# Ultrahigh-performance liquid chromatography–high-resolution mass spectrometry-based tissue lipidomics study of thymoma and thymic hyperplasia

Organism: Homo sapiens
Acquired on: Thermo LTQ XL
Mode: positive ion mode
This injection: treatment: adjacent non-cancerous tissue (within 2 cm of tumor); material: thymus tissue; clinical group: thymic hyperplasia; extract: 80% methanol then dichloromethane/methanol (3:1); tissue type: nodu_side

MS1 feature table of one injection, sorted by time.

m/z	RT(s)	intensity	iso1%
734.990	488	1.5e4	80
734.982	488	1.4e4	83
734.915	488	1.4e4	114
734.227	488	1.4e4	-
734.959	488	1.3e4	103
734.929	488	1.3e4	-
283.839	488	1.2e4	-
799.602	489	4.9e4	30
731.584	489	4.3e4	-
731.634	489	4.1e4	-
199.948	489	3.7e4	-
734.340	489	2.9e4	196
734.892	489	1.7e4	108
736.890	489	1.6e4	-
163.240	489	1.5e4	-
735.119	489	1.4e4	198
724.563	489	1.4e4	-
735.019	489	1.3e4	-
772.541	489	1.2e4	-
734.503	490	1.1e5	41
734.885	490	1.4e4	-
740.387	490	1.4e4	-
738.595	490	1.2e4	-
735.098	490	1.1e4	-
734.639	491	1.0e5	34
738.580	491	5.4e4	-
735.516	491	4.4e4	-
735.640	491	4.3e4	-
734.439	491	4.3e4	65
183.896	491	2.9e4	-
629.500	491	2.0e4	-
734.312	491	1.7e4	-
735.338	491	1.4e4	192
735.318	491	1.4e4	146
182.904	491	1.1e4	-
283.548	491	1.1e4	-
198.074	491	6.0e4	-
734.654	491	5.3e4	38
199.949	491	4.2e4	-
768.605	491	4.0e4	-
761.643	491	3.1e4	-
734.764	491	2.5e4	-
814.583	491	2.1e4	-
756.589	491	2.1e4	-
735.346	491	1.6e4	99
730.577	491	1.5e4	-
197.993	491	1.4e4	-
629.516	491	1.4e4	-
524.624	491	1.1e4	-
186.977	491	1.1e4	-
735.365	491	1.1e4	-
734.803	492	1.8e4	-
731.542	492	1.2e4	-
762.554	493	3.6e4	-
734.455	493	3.4e4	-
186.855	493	2.6e4	-
760.760	493	2.6e4	-
731.654	493	1.9e4	-
726.563	493	1.8e4	-
799.544	493	1.7e4	-
122.125	493	1.2e4	-
186.983	493	1.1e4	-
761.635	494	8.0e4	-
760.664	494	6.0e4	-
760.789	494	3.0e4	-
760.772	494	2.7e4	-
767.049	494	1.2e4	-
730.540	495	3.6e4	-
760.348	495	3.2e4	93
166.130	495	2.2e4	-
166.019	495	1.9e4	-
761.752	495	1.5e4	-
760.671	496	1.1e5	47
761.528	496	6.4e4	51
760.436	496	5.2e4	83
760.826	496	3.4e4	49
168.910	496	2.4e4	-
763.029	496	2.4e4	-
731.552	496	2.0e4	-
760.941	496	1.7e4	-
761.488	497	5.7e4	-
760.387	497	4.0e4	147
734.675	497	3.4e4	-
760.283	497	3.3e4	102
273.494	497	2.9e4	-
760.358	497	2.9e4	63
732.630	497	2.4e4	-
760.918	497	2.3e4	120
760.960	497	1.7e4	-
315.511	497	1.6e4	-
761.331	497	1.4e4	-
199.956	497	1.2e4	-
190.149	498	7.7e4	15
198.078	498	6.2e4	-
190.399	498	3.7e4	-
760.884	498	3.4e4	64
169.021	498	2.9e4	-
564.534	498	2.8e4	-
190.274	498	2.8e4	-
429.445	498	2.7e4	-
760.900	498	2.6e4	-
760.278	498	2.4e4	140
876.554	498	2.4e4	-
760.934	498	2.3e4	134
768.569	498	2.1e4	-
760.249	498	2.0e4	-
761.155	498	2.0e4	178
762.639	498	1.9e4	70
760.215	498	1.9e4	-
761.174	498	1.8e4	193
771.574	498	1.7e4	-
197.999	498	1.5e4	-
763.335	498	1.4e4	-
766.715	498	1.4e4	-
761.853	498	1.3e4	-
761.513	499	5.5e4	-
810.547	499	3.5e4	-
760.373	499	3.4e4	85
760.970	499	2.1e4	-
761.010	499	1.9e4	-
760.263	499	1.7e4	-
760.159	499	1.7e4	-
779.556	499	1.6e4	-
769.608	499	1.6e4	-
198.160	499	1.5e4	-
761.146	499	1.2e4	-
1142.301	499	1.1e4	-
760.476	499	7.4e4	50
760.465	499	6.3e4	59
761.652	499	6.0e4	35
760.427	499	4.8e4	90
760.449	499	4.0e4	85
760.294	499	2.6e4	118
761.194	499	2.1e4	128
844.536	499	2.0e4	-
760.925	499	1.8e4	107
733.560	499	1.7e4	-
760.256	499	1.6e4	-
761.207	499	1.3e4	-
198.075	500	6.2e4	-
199.951	500	3.8e4	-
760.309	500	3.2e4	95
706.574	500	2.9e4	-
760.322	500	2.5e4	-
848.555	500	2.0e4	-
760.948	500	1.9e4	138
761.055	500	1.6e4	-
772.077	500	1.2e4	-
760.706	501	8.4e4	37
760.459	501	6.7e4	-
760.731	501	6.4e4	-
760.444	501	5.5e4	48
762.562	501	3.9e4	-
810.739	501	3.5e4	-
761.441	501	3.3e4	-
761.719	501	3.3e4	-
810.476	501	2.9e4	-
810.759	501	2.3e4	-
810.444	501	2.3e4	-
196.252	501	1.9e4	-
761.399	501	1.8e4	-
812.573	501	1.8e4	-
716.560	501	1.3e4	-
762.679	501	1.2e4	-
764.036	501	1.1e4	-
760.334	502	2.4e4	116
761.020	502	2.0e4	-
811.523	502	2.0e4	-
780.059	502	1.7e4	-
881.593	502	1.3e4	-
811.643	503	7.1e4	28
760.500	503	6.3e4	-
811.557	503	5.3e4	-
202.653	503	3.7e4	-
735.535	503	2.8e4	-
598.503	503	2.1e4	-
811.689	503	2.0e4	-
760.239	503	1.8e4	-
930.605	503	1.7e4	59
283.742	504	8.7e4	-
198.081	504	7.2e4	-
796.585	504	3.3e4	40
966.244	504	2.4e4	-
202.904	504	2.1e4	-
241.565	504	1.7e4	-
618.400	504	1.7e4	-
797.083	504	1.5e4	89
763.525	504	1.4e4	-
283.548	504	1.2e4	-
811.631	505	9.2e4	22
811.573	505	7.0e4	-
787.569	505	2.5e4	-
833.584	505	2.2e4	-
399.769	505	1.1e4	-
811.537	506	2.8e4	-
810.510	506	2.7e4	66
114.066	506	1.5e4	-
794.568	506	8.4e4	57
810.532	506	5.9e4	49
760.695	506	5.0e4	-
